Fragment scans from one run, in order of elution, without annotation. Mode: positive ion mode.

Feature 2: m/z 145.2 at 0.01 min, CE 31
strong (>30%): 85.2 127.1
medium (5-30%): 86.1 99.1 103.2

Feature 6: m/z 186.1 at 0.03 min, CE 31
strong (>30%): 110.1 167.1 168.2 169.1 170.0
medium (5-30%): 77.1 95.2 104.1 111.2 120.1 123.1 125.2 138.2 139.1 140.2 143.0 149.1 150.5 151.2 157.1 158.2
weak (<5%): 126.1

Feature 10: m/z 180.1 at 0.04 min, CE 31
strong (>30%): 133.1 134.1 162.1 163.1
medium (5-30%): 135.2 138.2 151.1 152.2 161.1 164.2
weak (<5%): 105.1 123.1 132.2 137.2 148.1 153.1

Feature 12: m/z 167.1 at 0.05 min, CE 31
strong (>30%): 120.1 121.2 138.1 139.1 149.1
medium (5-30%): 105.2 107.2 109.1 123.1 124.1 125.0 131.0 148.2 150.1
weak (<5%): 81.2 97.2 122.2 126.2 130.1 135.1 136.2 140.2

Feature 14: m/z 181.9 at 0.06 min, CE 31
strong (>30%): 133.1 134.1 135.1
medium (5-30%): 136.2 138.2 154.1 163.1 164.0
weak (<5%): 153.1 161.0 162.1 165.2

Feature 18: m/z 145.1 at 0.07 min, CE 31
strong (>30%): 85.1 127.1
medium (5-30%): 86.1 99.1
weak (<5%): 103.2

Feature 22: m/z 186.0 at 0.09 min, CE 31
strong (>30%): 110.2 167.1 168.2 169.1 170.1
medium (5-30%): 77.1 95.1 104.1 111.1 120.1 123.1 138.2 139.1 140.1 143.0 151.2 153.1 157.1 158.1
weak (<5%): 125.2 126.1 149.2

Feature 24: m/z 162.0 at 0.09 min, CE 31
strong (>30%): 119.1 143.0 144.0 145.1
medium (5-30%): 73.1 87.2 97.2 101.0 105.1 115.1 116.1 117.1 121.1 125.0 129.0 130.1 131.1 132.1 133.2 134.0 135.1 146.1

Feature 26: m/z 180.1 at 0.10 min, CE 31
strong (>30%): 133.1 134.1 162.1 163.2
medium (5-30%): 135.2 138.2 151.1 152.1 161.3
weak (<5%): 105.1 120.2 121.2 123.1 132.0 137.1 145.0 147.1 150.4 164.1

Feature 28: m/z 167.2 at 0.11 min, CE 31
strong (>30%): 121.1 139.1 149.1 150.1
medium (5-30%): 97.2 105.2 107.1 109.2 111.2 120.1 122.3 123.1 124.2 125.2 131.0 134.9 138.1 140.2 148.2
weak (<5%): 81.2 95.3 126.3

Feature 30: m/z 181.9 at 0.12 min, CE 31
strong (>30%): 133.1 134.2 135.1 164.0
medium (5-30%): 136.2 138.2 153.2 154.2 163.0
weak (<5%): 105.1 139.1 149.1 161.1 162.0 165.0

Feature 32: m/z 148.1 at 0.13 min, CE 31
strong (>30%): 102.1 129.1 130.1
medium (5-30%): 101.1 131.1
weak (<5%): 85.2 88.1 121.1

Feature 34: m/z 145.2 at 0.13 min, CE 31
strong (>30%): 85.2 127.1
medium (5-30%): 86.2 99.1 103.2

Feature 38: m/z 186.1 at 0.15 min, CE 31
strong (>30%): 110.2 167.1 168.2 169.0 170.0
medium (5-30%): 77.1 95.2 104.0 111.1 120.0 123.2 124.9 138.3 139.1 140.2 143.0 149.1 151.2 153.2 157.1 158.2
weak (<5%): 109.2

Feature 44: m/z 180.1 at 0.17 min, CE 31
strong (>30%): 133.1 134.1 162.1 163.1
medium (5-30%): 132.1 135.2 138.2 151.0 152.1 161.1
weak (<5%): 105.0 109.2 121.2 123.2 137.1 145.1 147.1 149.1 150.3 153.1 164.1

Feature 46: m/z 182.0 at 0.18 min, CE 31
strong (>30%): 133.2 134.1 135.1 164.0
medium (5-30%): 136.2 138.2 153.1 154.1 163.1
weak (<5%): 105.1 121.2 139.2 160.9 162.0 165.1

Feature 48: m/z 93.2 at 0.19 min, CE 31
strong (>30%): 75.2
medium (5-30%): 57.2

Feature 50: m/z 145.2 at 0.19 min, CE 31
strong (>30%): 85.1 127.1
medium (5-30%): 86.2 99.1 103.1

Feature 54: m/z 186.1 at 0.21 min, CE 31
strong (>30%): 110.0 167.1 168.2 169.0 170.0
medium (5-30%): 77.1 95.1 104.1 111.1 120.1 123.2 126.2 138.0 139.1 140.1 142.4 143.1 149.1 151.2 157.1 158.2
weak (<5%): 153.2

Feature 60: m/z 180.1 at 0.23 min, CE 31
strong (>30%): 133.1 134.1 162.1 163.1
medium (5-30%): 135.2 138.2 151.0 152.1 161.1
weak (<5%): 105.1 123.1 132.3 137.2 145.2 150.0 153.2 164.1 165.1

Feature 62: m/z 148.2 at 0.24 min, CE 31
strong (>30%): 102.1 129.1 130.1
medium (5-30%): 101.1 131.1
weak (<5%): 85.2 88.2 121.1

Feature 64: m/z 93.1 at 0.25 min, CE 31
strong (>30%): 75.1
medium (5-30%): 57.1

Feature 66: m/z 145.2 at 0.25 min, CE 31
strong (>30%): 85.1 127.1
medium (5-30%): 86.1 99.1
weak (<5%): 103.2

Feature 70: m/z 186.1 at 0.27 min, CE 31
strong (>30%): 110.1 167.1 168.2 169.1 170.0
medium (5-30%): 77.2 95.1 104.1 111.2 120.1 123.1 138.2 139.2 140.2 142.9 149.2 151.2 157.1 158.1
weak (<5%): 125.2 126.3 152.9

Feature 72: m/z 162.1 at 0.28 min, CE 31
strong (>30%): 119.1 143.0 144.0 145.0
medium (5-30%): 86.2 87.1 101.3 105.1 115.2 116.1 117.1 120.2 121.2 125.2 129.1 130.1 131.2 132.0 133.2 134.0 135.0 146.0

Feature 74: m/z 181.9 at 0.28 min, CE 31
strong (>30%): 133.1 134.2 135.1
medium (5-30%): 136.1 138.2 154.1 163.1 164.0
weak (<5%): 105.1 121.2 123.1 139.1 140.1 153.1 162.0 165.1

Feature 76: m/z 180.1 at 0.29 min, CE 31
strong (>30%): 133.1 134.2 162.1 163.1
medium (5-30%): 105.1 132.2 135.1 138.2 151.1 152.1 161.3
weak (<5%): 123.2 137.2 145.1 147.0 150.1 153.1 164.3 165.2

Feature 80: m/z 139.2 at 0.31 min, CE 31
strong (>30%): 121.1
medium (5-30%): 83.2 95.1
weak (<5%): 81.1 93.1 111.2 122.2

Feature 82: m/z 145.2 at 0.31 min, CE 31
strong (>30%): 85.1 127.1
medium (5-30%): 86.1 103.2
weak (<5%): 99.1

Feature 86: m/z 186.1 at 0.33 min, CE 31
strong (>30%): 110.1 167.1 168.1 169.0 170.0
medium (5-30%): 95.2 104.1 111.2 120.0 123.1 138.2 139.2 140.2 143.1 149.2 151.2 153.1 157.2 158.1
weak (<5%): 77.2 125.2 126.1

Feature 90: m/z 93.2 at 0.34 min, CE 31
strong (>30%): 75.1
medium (5-30%): 57.1

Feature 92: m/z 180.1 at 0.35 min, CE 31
strong (>30%): 133.2 134.1 162.1 163.1
medium (5-30%): 132.1 135.2 138.2 150.9 152.1 161.3
weak (<5%): 105.2 109.2 120.2 121.2 123.1 137.1 145.1 147.1 149.1 153.2 164.2 165.3

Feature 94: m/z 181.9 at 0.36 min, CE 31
strong (>30%): 133.2 134.1 135.1
medium (5-30%): 136.2 138.2 154.1 163.1 164.0 165.1
weak (<5%): 105.1 123.2 139.1 149.1 153.2 162.1

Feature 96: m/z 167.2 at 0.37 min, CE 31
strong (>30%): 121.2 139.1 149.1
medium (5-30%): 105.1 107.1 109.2 120.1 122.3 123.1 124.1 125.1 126.2 135.1 136.2 138.1 140.2 148.2 150.1
weak (<5%): 81.3 95.2 119.2 131.2

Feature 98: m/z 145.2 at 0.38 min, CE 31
strong (>30%): 85.1 127.1
medium (5-30%): 86.1 103.2
weak (<5%): 99.1

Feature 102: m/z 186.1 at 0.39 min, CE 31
strong (>30%): 110.1 167.1 168.2 169.0 170.1
medium (5-30%): 77.1 95.1 104.1 111.2 120.1 123.2 125.1 138.1 139.2 140.2 143.1 149.1 151.2 157.1 158.2
weak (<5%): 126.1 150.2

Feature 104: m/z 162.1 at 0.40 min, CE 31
strong (>30%): 119.0 132.0 143.1 144.0 145.1
medium (5-30%): 87.1 101.1 102.1 105.2 113.0 115.0 116.2 117.1 118.1 121.1 129.3 130.0 131.1 133.1 134.1 135.1 146.1

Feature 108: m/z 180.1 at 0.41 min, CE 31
strong (>30%): 133.1 134.1 162.0 163.1
medium (5-30%): 132.1 135.1 138.1 151.1 152.1 161.0
weak (<5%): 105.1 121.2 123.2 137.1 145.0 147.0 148.0 149.0 150.2 153.2 164.2

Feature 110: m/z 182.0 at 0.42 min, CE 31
strong (>30%): 133.2 134.1 135.1
medium (5-30%): 136.2 138.3 154.2 163.3 164.1
weak (<5%): 105.1 123.2 139.1 140.1 153.1 162.1 165.1

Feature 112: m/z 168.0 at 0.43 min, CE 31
strong (>30%): 121.1 139.1 140.1 149.1 150.0 151.1
medium (5-30%): 105.1 107.1 109.2 111.1 122.1 123.1 124.1 125.1 126.1 135.1 137.1 141.1
weak (<5%): 96.1 97.2 108.2 138.1

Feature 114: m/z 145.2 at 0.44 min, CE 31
strong (>30%): 85.1 127.1
medium (5-30%): 86.1 103.1
weak (<5%): 99.1

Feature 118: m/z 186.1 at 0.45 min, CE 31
strong (>30%): 110.1 167.1 168.2 169.0 170.1
medium (5-30%): 95.1 104.1 111.1 120.0 123.2 138.2 139.1 140.1 142.9 149.1 151.1 153.1 157.1 158.1
weak (<5%): 77.2 125.2 126.2

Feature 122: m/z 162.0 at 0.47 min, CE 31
strong (>30%): 119.1 132.0 143.0 144.1 145.1
medium (5-30%): 87.1 101.1 105.1 115.0 116.1 117.1 118.1 120.6 121.2 125.1 129.3 130.0 131.2 133.2 134.2 135.0 146.0

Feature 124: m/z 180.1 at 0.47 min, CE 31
strong (>30%): 133.1 134.1 162.1 163.1
medium (5-30%): 132.1 135.1 138.3 151.1 152.1 161.2
weak (<5%): 105.1 121.2 123.1 137.1 145.1 147.0 148.1 149.1 153.2 164.1 165.1

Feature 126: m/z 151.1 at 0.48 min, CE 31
strong (>30%): 107.2 109.2 123.1 132.0 133.1
medium (5-30%): 89.1 93.2 105.2 131.3
weak (<5%): 59.2 91.2 95.2 104.2 122.2 124.2 134.2

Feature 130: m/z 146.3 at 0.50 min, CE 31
strong (>30%): 72.1 129.1
medium (5-30%): 75.1 85.1 112.1 127.1
weak (<5%): 58.2 86.2 136.7

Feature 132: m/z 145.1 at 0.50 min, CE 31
strong (>30%): 85.1 127.1
medium (5-30%): 86.1 99.2 103.2 136.7

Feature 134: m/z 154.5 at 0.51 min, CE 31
strong (>30%): 136.0 137.1
medium (5-30%): 93.2 95.2 108.0 109.1 110.2 113.1 123.1 126.2 127.2 145.9
weak (<5%): 94.2 96.2 97.2 98.1 99.1 111.2 112.1 122.1 138.1

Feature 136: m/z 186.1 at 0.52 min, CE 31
strong (>30%): 110.1 167.1 168.3 169.1 170.0
medium (5-30%): 77.1 95.1 104.1 111.1 120.2 123.1 138.2 139.1 140.2 142.9 149.1 151.1 157.2 158.2
weak (<5%): 109.2 126.2 150.3

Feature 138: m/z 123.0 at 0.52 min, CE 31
strong (>30%): 81.0 95.1 105.1
medium (5-30%): 57.2 67.2 79.2 94.1 104.1 114.7 123.2
weak (<5%): 113.4

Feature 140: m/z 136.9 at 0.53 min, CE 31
strong (>30%): 118.0 119.1
medium (5-30%): 81.1 91.2 93.1 95.2 100.3 107.4 108.2 109.2 128.0
weak (<5%): 101.1 104.1 113.3 116.1 137.0

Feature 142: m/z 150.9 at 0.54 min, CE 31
strong (>30%): 107.2 133.0
medium (5-30%): 109.1 123.1 126.8 132.1
weak (<5%): 91.2 93.1 104.1 105.1 118.1 122.2

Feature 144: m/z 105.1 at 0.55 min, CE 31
strong (>30%): 87.0

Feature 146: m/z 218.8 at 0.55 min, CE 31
strong (>30%): 200.9
medium (5-30%): 218.8

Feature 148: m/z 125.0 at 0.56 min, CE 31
strong (>30%): 85.1 96.9 115.1 115.7
medium (5-30%): 58.3 80.3 81.1 82.2 83.2 84.2 91.3 95.7 98.1 98.9 101.8 103.3 106.1 107.1 108.0 124.8
weak (<5%): 69.9 93.2

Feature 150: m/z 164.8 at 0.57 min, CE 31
strong (>30%): 118.0 132.0 134.0 146.0 147.0
medium (5-30%): 107.1 108.1 117.0 119.1 121.1 123.1 131.1 133.1 135.0 136.0 137.2 148.3 150.1 165.0
weak (<5%): 116.2 120.1 122.1

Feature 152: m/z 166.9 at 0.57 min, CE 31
strong (>30%): 121.1 135.1 149.0
medium (5-30%): 60.1 105.2 107.2 112.2 120.2 123.1 124.1 125.1 136.6 137.4 138.1 139.2 140.1 148.2 157.6 158.4
weak (<5%): 122.1 129.2 134.3

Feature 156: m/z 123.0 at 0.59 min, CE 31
strong (>30%): 81.1
medium (5-30%): 57.3 67.3 79.1 93.1 95.1 96.1 104.2 105.2 123.2
weak (<5%): 75.1 83.1 94.2 99.7 106.2 112.2

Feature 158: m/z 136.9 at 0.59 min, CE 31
strong (>30%): 81.2 95.3 109.3 118.0 119.1
medium (5-30%): 91.0 93.1 94.6 100.2 103.1 105.0 107.6 108.5 110.1 117.2 120.1
weak (<5%): 57.3 72.1 89.9 92.4 121.2 134.2

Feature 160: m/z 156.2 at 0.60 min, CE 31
strong (>30%): 110.1
weak (<5%): 111.1

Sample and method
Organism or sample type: Rattus norvegicus
Instrument: Thermo Q Exactive Orbitrap
Study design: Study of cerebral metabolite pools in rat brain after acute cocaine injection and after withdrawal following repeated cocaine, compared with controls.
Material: brain tissue
Method: positive mode, reversed phase C18-PFP
Sample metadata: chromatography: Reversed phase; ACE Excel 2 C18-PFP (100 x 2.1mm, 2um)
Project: Cocaine administration and withdrawal
